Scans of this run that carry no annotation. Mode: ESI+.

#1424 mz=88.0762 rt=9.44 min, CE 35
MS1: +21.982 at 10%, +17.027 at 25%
65.3498/13.4
72.0815/100.0
76.9586/13.3
77.2655/14.0

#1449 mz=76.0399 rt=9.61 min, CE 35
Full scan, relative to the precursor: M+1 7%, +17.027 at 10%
59.4977/77.5
68.4058/81.2
73.1492/88.9
76.0403/100.0

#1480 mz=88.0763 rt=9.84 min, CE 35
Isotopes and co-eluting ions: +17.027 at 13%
70.9079/13.4
72.0815/100.0

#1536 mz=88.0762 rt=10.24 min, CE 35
55.1531/11.2
55.5977/11.4
58.3872/10.3
72.0814/100.0
77.9792/13.9

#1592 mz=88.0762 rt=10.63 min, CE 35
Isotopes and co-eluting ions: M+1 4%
58.5139/14.9
67.3641/14.4
72.0639/15.6
72.0813/100.0

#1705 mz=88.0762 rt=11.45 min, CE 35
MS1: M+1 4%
62.0200/11.4
67.5191/11.7
72.0814/100.0
72.2528/14.1
75.0330/11.3
78.4697/13.0
83.6504/12.4

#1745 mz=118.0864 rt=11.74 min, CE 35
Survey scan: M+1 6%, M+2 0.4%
74.0607/100.0

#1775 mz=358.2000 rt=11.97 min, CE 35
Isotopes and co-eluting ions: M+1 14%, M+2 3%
212.0951/100.0

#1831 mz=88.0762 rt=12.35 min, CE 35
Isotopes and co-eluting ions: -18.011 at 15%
55.1977/12.7
56.2629/12.3
65.0557/14.1
72.0814/100.0
81.8770/14.8
84.5926/15.9
84.6201/13.5

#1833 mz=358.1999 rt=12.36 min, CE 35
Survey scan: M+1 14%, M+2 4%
212.0950/100.0

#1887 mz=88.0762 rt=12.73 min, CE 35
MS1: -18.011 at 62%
72.0815/100.0
80.9772/12.4
84.9311/12.6

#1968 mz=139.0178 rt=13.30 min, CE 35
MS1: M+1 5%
51.8966/5.5
56.9656/100.0

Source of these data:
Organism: Mus musculus
Acquired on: Thermo Q Exactive Orbitrap
Study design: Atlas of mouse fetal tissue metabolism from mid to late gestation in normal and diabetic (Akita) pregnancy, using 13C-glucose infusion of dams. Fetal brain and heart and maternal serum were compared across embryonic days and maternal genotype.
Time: embryonic day 10
Health: normal pregnancy (euglycemic)
Genotype: wild type dam
Treatment: 13C-glucose infusion of dam for 3 hours
Material: fetal brain
Dataset: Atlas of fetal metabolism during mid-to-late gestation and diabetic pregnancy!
